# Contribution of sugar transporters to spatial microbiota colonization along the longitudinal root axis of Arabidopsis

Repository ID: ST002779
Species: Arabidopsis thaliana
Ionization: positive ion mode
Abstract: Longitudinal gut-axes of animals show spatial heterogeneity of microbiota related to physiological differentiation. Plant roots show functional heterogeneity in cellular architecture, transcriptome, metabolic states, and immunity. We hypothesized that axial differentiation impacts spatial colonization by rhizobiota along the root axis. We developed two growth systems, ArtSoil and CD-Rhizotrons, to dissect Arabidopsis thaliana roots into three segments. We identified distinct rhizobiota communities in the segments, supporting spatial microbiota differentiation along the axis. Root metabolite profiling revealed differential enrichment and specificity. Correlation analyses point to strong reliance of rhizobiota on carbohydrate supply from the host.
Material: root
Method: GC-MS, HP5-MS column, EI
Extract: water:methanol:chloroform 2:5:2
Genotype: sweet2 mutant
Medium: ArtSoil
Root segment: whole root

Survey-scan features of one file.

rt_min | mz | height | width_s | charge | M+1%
13.26 | 129.1 | 5.8e4 | 2 | - | -
13.26 | 117.0 | 3.3e4 | 2 | - | -
13.26 | 332.2 | 1.7e4 | 2 | 1 | 35
13.26 | 156.1 | 2.0e4 | 2 | - | -
13.26 | 130.0 | 1.5e4 | 2 | - | -
13.27 | 101.0 | 2.2e4 | 2 | - | -
13.27 | 155.0 | 9.5e4 | 2 | - | -
13.27 | 186.1 | 9.3e4 | 2 | 1 | 13
13.27 | 128.0 | 5.4e4 | 2 | - | -
13.27 | 171.0 | 3.3e4 | 2 | 1 | 15
13.27 | 146.1 | 2.6e4 | 2 | - | -
13.27 | 127.0 | 1.8e4 | 3 | - | -
13.43 | 117.0 | 2.1e4 | 2 | 1 | 15
13.52 | 292.1 | 2.0e4 | 2 | - | -
13.52 | 217.1 | 3.8e4 | 2 | - | -
13.52 | 333.1 | 2.3e4 | 2 | - | -
13.52 | 205.1 | 3.2e4 | 2 | 1 | 21
13.52 | 103.0 | 1.6e4 | 3 | 1 | 12
13.53 | 357.1 | 4.0e4 | 2 | 1 | 24
13.53 | 299.1 | 3.8e4 | 2 | 1 | 27
13.56 | 156.1 | 5.8e5 | 2 | 1 | 15
13.56 | 155.1 | 2.7e5 | 2 | - | -
13.56 | 245.1 | 1.8e5 | 2 | 1 | 23
13.56 | 75.0 | 8.8e4 | 3 | - | -
13.56 | 203.1 | 7.4e4 | 2 | - | -
13.56 | 347.2 | 4.8e4 | 1 | 1 | 30
13.56 | 131.0 | 4.8e4 | 2 | - | -
13.56 | 128.1 | 4.7e4 | 2 | - | -
13.56 | 229.1 | 3.4e4 | 2 | - | -
13.56 | 145.1 | 2.9e4 | 2 | - | -
13.56 | 126.0 | 2.8e4 | 2 | - | -
13.56 | 227.1 | 2.5e4 | 2 | - | -
13.56 | 139.1 | 2.3e4 | 2 | - | -
13.56 | 100.0 | 2.3e4 | 2 | - | -
13.56 | 114.1 | 2.3e4 | 2 | - | -
13.56 | 230.1 | 1.9e4 | 2 | - | -
13.56 | 204.1 | 1.9e4 | 2 | - | -
13.56 | 116.0 | 1.7e4 | 2 | - | -
13.56 | 273.1 | 1.7e4 | 2 | 1 | 26
13.56 | 115.0 | 1.6e4 | 2 | - | -
13.56 | 142.0 | 1.6e4 | 2 | - | -
13.56 | 73.1 | 2.7e5 | 2 | 1 | 12
13.56 | 149.0 | 2.9e4 | 3 | 1 | 14
13.56 | 133.0 | 2.7e4 | 2 | - | -
13.56 | 301.1 | 1.8e4 | 2 | - | -
13.56 | 362.2 | 1.7e4 | 1 | 1 | 32
13.57 | 257.1 | 2.0e4 | 2 | - | -
13.57 | 129.0 | 1.9e4 | 2 | - | -
13.57 | 232.1 | 4.3e4 | 2 | 1 | 27
13.57 | 191.0 | 2.1e4 | 1 | 1 | 21
13.58 | 217.1 | 3.7e5 | 1 | 1 | 26
13.58 | 450.2 | 3.5e4 | 2 | 1 | 41
13.58 | 305.1 | 2.2e4 | 1 | 1 | 32
13.69 | 295.1 | 2.6e4 | 2 | 1 | 24
13.85 | 334.2 | 2.2e4 | 2 | 1 | 29
13.87 | 204.1 | 2.5e4 | 2 | 1 | 23
13.97 | 204.1 | 2.8e4 | 2 | 1 | 23
14.01 | 73.1 | 1.3e5 | 2 | 1 | 10
14.01 | 149.0 | 2.8e4 | 2 | 1 | 12
14.01 | 183.0 | 2.1e4 | 2 | 1 | 16
14.01 | 133.0 | 1.8e4 | 2 | - | -
14.01 | 129.0 | 1.5e4 | 2 | - | -
14.01 | 273.1 | 2.6e5 | 2 | 1 | 22
14.01 | 347.1 | 6.5e4 | 2 | 1 | 31
14.01 | 375.1 | 6.3e4 | 2 | 1 | 28
14.01 | 363.2 | 5.6e4 | 2 | 1 | 31
14.01 | 211.0 | 3.4e4 | 2 | 1 | 15
14.01 | 465.2 | 2.9e4 | 2 | 1 | 39
14.01 | 257.0 | 2.2e4 | 2 | 1 | 28
14.01 | 305.1 | 2.1e4 | 2 | 1 | 28
14.01 | 221.1 | 1.5e4 | 2 | - | -
14.08 | 258.2 | 2.9e4 | 2 | 1 | 21
14.08 | 117.0 | 1.7e4 | 2 | - | -
14.09 | 285.2 | 1.7e4 | 2 | 1 | 24
14.10 | 217.1 | 1.7e4 | 2 | - | -
14.28 | 73.1 | 2.0e5 | 2 | 1 | 10
14.28 | 117.0 | 1.8e4 | 2 | 1 | 13
14.28 | 89.0 | 1.5e4 | 2 | 1 | 12
14.29 | 173.0 | 1.5e5 | 2 | 1 | 15
14.29 | 157.0 | 1.1e5 | 2 | 1 | 13
14.29 | 316.1 | 9.9e4 | 2 | 1 | 25
14.29 | 245.1 | 5.9e4 | 2 | - | -
14.29 | 129.0 | 3.7e4 | 2 | - | -
14.29 | 133.0 | 2.6e4 | 2 | 1 | 17
14.29 | 246.1 | 2.2e4 | 2 | - | -
14.29 | 231.1 | 1.7e4 | 2 | - | -
14.29 | 103.0 | 1.5e4 | 2 | 1 | 15
14.29 | 290.1 | 3.2e4 | 2 | 1 | 27
14.44 | 129.0 | 1.8e4 | 2 | - | -
14.44 | 228.1 | 3.5e4 | 2 | 1 | 24
14.51 | 173.0 | 3.3e4 | 3 | 1 | 18
14.51 | 157.0 | 2.3e4 | 2 | 1 | 16
14.51 | 316.1 | 1.8e4 | 2 | 1 | 25
14.53 | 191.1 | 2.1e4 | 2 | 1 | 22
14.53 | 217.1 | 3.5e5 | 2 | 1 | 20
14.53 | 307.1 | 2.8e5 | 2 | 1 | 29
14.53 | 103.1 | 2.6e5 | 2 | 1 | 10
14.53 | 73.1 | 2.4e5 | 2 | 1 | 9
14.53 | 277.1 | 5.1e4 | 2 | 1 | 29
14.53 | 133.0 | 4.1e4 | 2 | 1 | 15
14.53 | 189.1 | 3.9e4 | 2 | - | -
14.53 | 364.2 | 3.6e4 | 2 | 1 | 31
14.53 | 205.1 | 3.4e4 | 2 | 1 | 24
14.53 | 117.0 | 2.7e4 | 2 | 1 | 15
14.53 | 204.1 | 2.1e4 | 2 | - | -
14.53 | 129.0 | 1.9e4 | 3 | - | -
14.53 | 172.1 | 1.9e4 | 2 | - | -
14.54 | 335.2 | 1.6e4 | 2 | 1 | 33
14.59 | 275.1 | 2.3e4 | 2 | - | -
14.59 | 292.1 | 1.7e4 | 2 | 1 | 32
14.59 | 247.1 | 1.5e4 | 2 | 1 | 24
14.59 | 205.1 | 4.3e4 | 3 | 1 | 20
14.59 | 261.1 | 3.2e4 | 2 | - | -
14.59 | 129.0 | 1.5e4 | 3 | - | -
14.60 | 73.1 | 2.6e5 | 3 | 1 | 10
14.60 | 188.1 | 8.0e4 | 2 | - | -
14.60 | 431.2 | 6.3e4 | 1 | 1 | 40
14.60 | 187.1 | 5.8e4 | 2 | - | -
14.60 | 189.1 | 5.5e4 | 2 | - | -
14.60 | 243.1 | 5.2e4 | 2 | 1 | 29
14.60 | 100.0 | 4.3e4 | 2 | - | -
14.60 | 201.1 | 3.4e4 | 2 | - | -
14.60 | 316.1 | 2.6e4 | 2 | - | -
14.60 | 171.1 | 2.3e4 | 2 | - | -
14.60 | 146.1 | 2.2e4 | 2 | - | -
14.60 | 357.2 | 2.1e4 | 1 | 1 | 38
14.60 | 131.0 | 2.0e4 | 3 | - | -
14.60 | 330.1 | 1.6e4 | 2 | - | -
14.60 | 245.1 | 1.6e4 | 2 | - | -
14.60 | 190.1 | 1.6e4 | 2 | - | -
14.60 | 356.2 | 1.5e4 | 1 | - | -
14.60 | 331.1 | 2.2e5 | 1 | 1 | 31
14.60 | 446.2 | 5.7e4 | 1 | 1 | 41
14.60 | 173.1 | 2.4e4 | 2 | - | -
14.60 | 204.1 | 1.8e4 | 3 | - | -
14.60 | 133.0 | 2.4e4 | 3 | - | -
14.61 | 117.0 | 1.9e4 | 3 | 1 | 17
14.61 | 191.1 | 1.8e4 | 3 | 1 | 21
14.61 | 217.1 | 2.7e5 | 2 | 1 | 20
14.61 | 307.1 | 2.1e5 | 2 | 1 | 29
14.61 | 103.1 | 1.7e5 | 2 | 1 | 10
14.61 | 277.1 | 4.0e4 | 2 | 1 | 28
14.61 | 262.1 | 2.2e4 | 2 | - | -
14.62 | 364.2 | 2.8e4 | 2 | 1 | 32
14.64 | 518.3 | 2.1e4 | 2 | 1 | 45
14.70 | 204.1 | 1.8e5 | 2 | - | -
14.75 | 114.0 | 2.6e4 | 2 | - | -
14.75 | 344.1 | 1.7e4 | 2 | - | -
14.75 | 247.1 | 1.6e4 | 2 | - | -
14.75 | 319.2 | 3.5e6 | 2 | 1 | 31
14.75 | 205.1 | 2.3e6 | 2 | 1 | 20
14.75 | 73.1 | 1.5e6 | 2 | 1 | 9
14.75 | 147.1 | 1.3e6 | 2 | 1 | 16
14.75 | 160.1 | 1.1e6 | 2 | 1 | 18
14.75 | 217.1 | 9.3e5 | 2 | 1 | 22
14.75 | 103.1 | 3.7e5 | 2 | 1 | 10
14.75 | 157.1 | 3.5e5 | 2 | 1 | 19
14.75 | 229.1 | 3.0e5 | 2 | 1 | 27
14.75 | 129.1 | 2.9e5 | 2 | - | -
14.75 | 117.0 | 2.6e5 | 2 | 1 | 10
14.75 | 189.1 | 2.2e5 | 2 | - | -
14.75 | 204.1 | 2.2e5 | 2 | - | -
14.75 | 133.0 | 2.0e5 | 2 | 1 | 15
14.75 | 307.2 | 1.4e5 | 2 | 1 | 27
14.75 | 291.1 | 1.4e5 | 2 | 1 | 30
14.75 | 191.1 | 1.2e5 | 2 | 1 | 19
14.75 | 231.1 | 1.2e5 | 2 | - | -
14.75 | 305.1 | 1.1e5 | 2 | - | -
14.75 | 364.2 | 1.1e5 | 2 | - | -
14.75 | 277.1 | 1.1e5 | 2 | - | -
14.75 | 89.1 | 8.6e4 | 2 | 1 | 9
14.75 | 274.1 | 8.5e4 | 2 | 1 | 32
14.75 | 262.1 | 7.9e4 | 2 | 1 | 25
14.75 | 131.0 | 7.1e4 | 2 | - | -
14.75 | 233.1 | 6.9e4 | 2 | - | -
14.75 | 216.1 | 6.6e4 | 2 | - | -
14.75 | 130.1 | 6.6e4 | 2 | - | -
14.75 | 190.1 | 5.8e4 | 2 | - | -
14.75 | 163.1 | 5.4e4 | 2 | 1 | 16
14.75 | 201.1 | 5.3e4 | 2 | - | -
14.75 | 365.2 | 5.2e4 | 2 | - | -
14.75 | 221.1 | 5.2e4 | 2 | 1 | 25
14.75 | 234.1 | 4.5e4 | 2 | 1 | 28
14.75 | 306.1 | 4.4e4 | 2 | - | -
14.75 | 143.0 | 4.3e4 | 2 | - | -
14.75 | 300.1 | 4.0e4 | 2 | 1 | 29
14.75 | 232.1 | 3.8e4 | 2 | - | -
14.75 | 374.2 | 3.7e4 | 2 | 1 | 32
14.75 | 244.1 | 3.7e4 | 2 | - | -
14.75 | 278.1 | 3.6e4 | 2 | - | -
14.75 | 177.1 | 3.5e4 | 2 | 1 | 18
14.75 | 100.0 | 3.5e4 | 2 | - | -
14.75 | 269.1 | 3.3e4 | 2 | - | -
14.75 | 101.0 | 3.3e4 | 2 | - | -
14.75 | 246.1 | 3.2e4 | 2 | - | -
14.75 | 376.2 | 3.1e4 | 2 | 1 | 33
14.75 | 203.1 | 2.9e4 | 2 | - | -
14.75 | 210.1 | 2.6e4 | 2 | 1 | 18
14.75 | 173.1 | 2.6e4 | 2 | - | -
14.75 | 343.1 | 2.6e4 | 2 | - | -
